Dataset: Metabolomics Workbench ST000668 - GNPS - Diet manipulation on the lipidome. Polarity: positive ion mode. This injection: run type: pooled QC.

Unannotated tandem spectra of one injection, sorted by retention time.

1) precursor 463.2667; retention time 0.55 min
119.0848:8 135.0791:10 281.1386:11 415.2105:100 432.2383:9 442.3304:3 460.2677:88 463.2655:19

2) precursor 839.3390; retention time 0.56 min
425.1349:42 453.1652:100 839.3385:21

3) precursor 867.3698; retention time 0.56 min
451.7217:3 453.1660:100 454.0578:6 454.2454:6 454.3803:5 454.4106:4 454.5565:15 454.7215:7 454.8810:4 455.0582:4 867.3691:35

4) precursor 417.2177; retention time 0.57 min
115.0546:5 117.0695:5 119.0844:100 120.0885:72 121.0924:21 135.0787:4 417.2166:20

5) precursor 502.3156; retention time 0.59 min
88.1127:77 437.1914:82 488.2980:6 502.3146:100

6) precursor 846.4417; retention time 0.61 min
119.0855:14 135.0801:4 281.1383:12 415.2099:100 432.2366:60 846.4399:41

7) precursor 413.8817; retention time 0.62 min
115.0533:4 135.0435:14 143.0478:25 171.0431:14 173.0577:7 201.0538:94 286.1429:100

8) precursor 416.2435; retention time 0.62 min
119.0854:100 120.0888:62 135.0795:6 136.0833:4 201.0544:14 286.1431:22

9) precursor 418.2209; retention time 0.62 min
119.0847:26 120.0884:22 135.0796:7 136.0825:3 201.0535:8 286.1422:19 416.2127:100

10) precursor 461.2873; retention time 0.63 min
119.0853:33 120.0887:17 135.0801:8 136.0831:5 415.2101:4 416.2141:44 454.1704:100 456.1693:33

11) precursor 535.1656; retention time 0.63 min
281.1388:6 282.1393:5 398.2070:3 415.2146:8 416.2143:57 453.1657:95 454.1686:86 456.1666:27 461.2717:100 516.3275:39 535.1681:11

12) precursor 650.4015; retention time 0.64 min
119.0852:3 219.1733:17 415.2093:6 416.2136:10 437.1925:3 453.1657:39 454.1673:19 456.1694:6 461.2723:23 516.3295:10 599.4325:7 616.4589:43 635.3539:3 637.3890:100 650.4060:21

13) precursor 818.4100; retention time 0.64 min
119.0852:18 135.0799:3 219.1736:26 281.1370:6 387.1791:12 404.2036:10 415.2099:78 416.2151:11 432.2379:42 453.1662:33 454.1701:20 456.1670:6 461.2725:21 516.3347:10 599.4370:11 616.4611:38 637.3922:100 650.4050:32 818.4175:15

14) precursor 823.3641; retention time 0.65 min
119.0839:4 135.0808:4 219.1736:16 281.1370:7 387.1806:19 404.2062:8 409.1617:5 415.2102:100 416.2159:8 432.2372:44 437.1916:38 453.1668:29 454.1709:11 456.1703:4 461.2733:13 516.3329:4 599.4241:4 616.4591:24 637.3903:69 650.4042:21 818.4131:16 823.3671:12

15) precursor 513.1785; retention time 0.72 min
415.2101:9 460.2689:10 471.1679:3 473.2632:100 513.1770:16

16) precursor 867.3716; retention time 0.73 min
451.7226:3 453.1662:100 454.0583:4 454.2453:5 454.3810:3 454.5566:13 454.7217:4 454.8810:3 867.3695:36

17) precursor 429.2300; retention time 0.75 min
117.0707:3 119.0851:100 133.0629:13 133.0997:66 313.1218:19 327.1741:7 358.2782:3 367.2185:3 368.9958:5 369.1737:12 369.1880:9 429.2249:62

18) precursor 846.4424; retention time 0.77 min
119.0856:10 281.1381:8 415.2100:100 432.2374:44 846.4411:20

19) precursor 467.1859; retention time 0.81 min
175.0124:4 227.0457:4 257.0578:9 313.1185:81 369.0073:3 369.1071:3 369.1817:48 369.2734:7 373.1785:4 394.0914:4 449.3703:3 467.1811:100

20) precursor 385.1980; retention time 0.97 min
119.0874:4 130.0472:4 133.0646:58 163.0739:16 212.2332:5 230.2465:100 251.1260:10

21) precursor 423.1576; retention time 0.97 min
133.0637:15 135.0792:4 163.0751:20 212.2367:8 230.2457:100 251.1276:13 263.1268:8 350.0935:8 397.1955:18 397.3135:6 406.1605:9 423.1555:93

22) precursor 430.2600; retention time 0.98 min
133.0643:100 230.2469:37 251.1270:37 263.1288:4 346.0224:3 350.1023:3 385.2025:6 406.1636:4 423.1558:50 423.3312:5 430.2564:18

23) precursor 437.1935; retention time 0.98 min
133.0643:33 135.0792:1 212.2322:1 230.2466:20 251.1268:22 263.1266:2 294.0313:1 303.1241:2 350.0977:3 385.2057:2 385.3006:1 397.1925:2 397.2122:2 397.3097:3 406.1629:2 413.2008:1 423.1575:26 423.2104:1 423.3250:1 430.2574:12 430.3499:2 437.1924:100

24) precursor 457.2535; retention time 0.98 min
59.0615:7 133.0636:6 230.2486:9 251.1252:11 423.1552:17 430.2575:7 437.1924:100 457.2582:6

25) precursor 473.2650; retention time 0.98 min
59.0620:44 230.2472:7 251.1263:11 423.1540:18 430.2557:6 437.1480:4 437.1912:100 457.2548:10 457.3430:3 473.2650:34

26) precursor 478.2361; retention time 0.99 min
119.0858:10 230.2472:5 251.1259:7 423.1571:15 430.2555:5 433.1728:5 437.1917:100 437.2969:4 457.2444:5 461.2210:9 473.2625:44 478.2326:4

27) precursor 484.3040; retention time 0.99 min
88.1119:7 230.2447:7 251.1258:8 403.3542:7 413.3398:8 423.1523:14 430.2538:9 431.3484:8 433.1763:8 437.1906:100 449.3634:7 457.2481:4 457.2750:4 461.2193:8 467.3744:10 473.2634:30 473.2963:3 473.3311:6 478.2390:12 484.3024:7

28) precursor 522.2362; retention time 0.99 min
133.1003:3 135.0803:4 161.1315:15 260.9899:6 261.1103:9 263.1288:8 337.0215:8 393.0846:33 403.3560:8 413.3348:6 423.1551:11 430.2562:5 431.3495:15 433.1754:5 437.1918:61 439.2464:6 449.1478:100 449.3616:12 457.2544:20 457.2774:4 467.3698:12 473.2603:29 478.2350:7 484.3110:11 484.3833:6 502.3139:58 505.2204:15 522.2401:21

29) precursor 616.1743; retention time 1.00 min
184.0722:34 337.0208:4 393.0864:12 437.1931:10 449.1479:28 449.3562:3 457.2557:6 469.1156:3 473.2585:6 502.3164:10 505.2233:5 522.2380:5 524.3079:5 525.1824:6 542.3215:100 557.1699:4 616.1767:39

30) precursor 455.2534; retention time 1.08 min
59.0624:56 119.0863:11 135.0791:13 145.1022:8 157.0997:9 173.1308:6 201.1305:7 215.1406:19 219.1382:6 263.1252:100 263.1540:13 313.1189:18 313.2344:19 321.2379:6 349.0969:6 372.3103:53 373.1720:10 386.2107:23 397.2017:48 397.2257:7 405.1564:5 422.2987:5 422.3223:49 428.2543:19 429.2349:7 442.2496:13 442.2666:21 455.2523:18

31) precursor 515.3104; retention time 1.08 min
59.0625:6 125.0000:4 184.0720:100 215.1447:4 263.1258:15 313.1209:6 327.0823:3 369.1764:3 372.3098:12 373.1810:6 386.2139:5 397.2015:16 422.3272:18 429.2292:3 442.2554:10 455.1873:7 455.2557:9 476.3049:6 494.3227:90 494.4037:6 515.3096:10

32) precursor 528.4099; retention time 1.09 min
184.0716:47 263.1284:3 372.3090:3 397.1987:4 442.2622:3 494.3238:25 500.3113:8 511.3922:4 515.3174:6 518.3238:100 528.4091:9

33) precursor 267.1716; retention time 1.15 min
98.9829:26 98.9902:4 121.0263:25 149.0231:100 155.0430:25 191.0666:18

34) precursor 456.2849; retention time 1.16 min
59.0623:10 149.0221:4 156.1362:5 256.2612:5 274.2712:100 456.2806:12

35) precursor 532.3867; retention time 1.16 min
125.0004:3 184.0719:95 274.2724:27 456.2865:9 502.3271:4 520.3355:100 532.3842:20

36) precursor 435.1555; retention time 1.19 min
133.0655:8 135.0800:13 136.0831:6 149.0963:5 156.0928:3 161.0948:3 199.1096:9 207.1009:35 208.1059:6 217.1212:4 263.1270:32 264.1305:9 301.1398:6 318.2990:6 339.2556:3 397.2003:100 398.2044:38 398.3257:44 435.1533:22

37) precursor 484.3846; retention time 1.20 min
88.1115:6 133.0847:6 184.0726:42 187.1106:6 207.0991:6 231.1021:7 249.1113:28 263.1288:7 264.1266:7 283.1745:7 285.2417:6 397.1989:47 398.2002:14 398.3260:34 403.3482:8 413.3315:6 415.2099:26 421.3714:7 431.3516:12 435.1542:20 449.3596:12 450.3010:8 460.2694:45 462.2763:7 467.3673:18 468.3071:100 468.7209:7 484.3917:18

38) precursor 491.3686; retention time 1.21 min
133.0635:43 135.0786:11 184.0725:30 187.1098:8 231.1016:29 233.1131:10 249.1118:78 291.1579:21 309.1703:16 397.2030:44 398.2009:18 398.3248:23 403.3564:11 415.2090:34 425.2334:8 431.3466:8 435.1572:21 449.3601:17 460.2675:51 467.3677:24 468.3063:100 471.2789:7 471.3321:11 484.3201:9 484.3922:11 488.3009:58 488.3581:34 491.3743:29

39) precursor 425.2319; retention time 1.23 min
59.0629:6 119.0838:4 131.0556:4 133.0641:100 134.0661:10 135.0763:14 135.0822:14 136.0841:10 136.0932:5 137.0859:9 141.0896:13 143.0928:6 149.0982:5 157.0442:10 157.1069:11 187.1068:16 187.1233:5 199.0739:16 207.1113:7 208.0986:5 265.1361:12 291.1568:16 299.1617:12 399.2074:46 399.2472:28 399.3265:70 399.3483:8 425.2346:10

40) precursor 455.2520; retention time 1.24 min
59.0617:100 119.0843:5 133.0636:20 187.1102:4 291.1543:7 399.2091:4 399.2572:4 399.3282:12 425.3402:12

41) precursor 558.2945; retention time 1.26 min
184.0722:22 476.3105:9 494.3222:100 499.2202:9 558.2924:39

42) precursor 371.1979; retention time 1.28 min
57.0722:5 133.0624:25 149.0221:100 159.0178:10 167.0314:5 177.0051:4 177.0414:8 191.0697:6 195.0147:15 195.0498:7 205.0838:3 215.0833:7 219.0575:17 219.0921:4 237.0533:7 237.1018:6 250.1162:4 279.0926:25 279.1081:9 279.1569:9 371.1961:43

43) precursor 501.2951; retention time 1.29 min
59.0621:24 209.0799:4 219.0902:3 279.0892:4 279.1555:3 371.1942:11 405.1636:9 424.3396:100 465.2214:17 501.2970:15

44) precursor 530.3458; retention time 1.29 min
88.1124:3 279.0949:4 281.2462:4 299.2546:7 337.2708:4 371.1960:11 385.2716:26 405.1631:6 424.3393:100 465.2201:16 467.2705:5 501.2964:15 501.3287:5 508.2863:9 526.2907:76 526.3455:12

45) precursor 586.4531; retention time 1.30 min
133.0846:6 177.1130:3 299.2538:5 371.1961:7 385.2728:16 415.2494:10 424.3398:57 465.2172:9 467.2705:4 501.3011:11 508.2795:4 523.2183:25 526.2901:48 526.3340:8 530.2970:3 530.3412:7 569.4174:3 582.2900:100 586.4507:36

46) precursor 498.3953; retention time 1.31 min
133.0871:16 263.2386:4 306.2725:7 327.1985:5 337.2736:100 460.2773:17 478.2945:95 478.3497:10 481.3725:13 498.3987:23

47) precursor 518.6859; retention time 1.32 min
133.0820:9 155.0022:4 177.1132:6 177.1692:3 184.0727:7 306.2940:3 327.2032:19 337.2723:100 460.2817:18 478.2135:5 478.2981:80 478.3493:6 481.3720:8 498.4057:28

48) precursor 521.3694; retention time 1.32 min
104.1076:9 124.9996:4 184.0733:100 185.0763:13 502.3282:7 503.3316:18

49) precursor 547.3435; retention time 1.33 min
184.0730:54 526.3300:11 544.3404:100 547.3469:6

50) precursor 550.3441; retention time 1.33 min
184.0724:22 526.3283:10 544.3388:100 547.3428:12 550.3483:3

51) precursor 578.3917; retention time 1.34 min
184.0732:32 502.3291:3 520.3402:88 544.3383:23 547.3513:3 550.3293:8 568.3395:100 578.3917:8
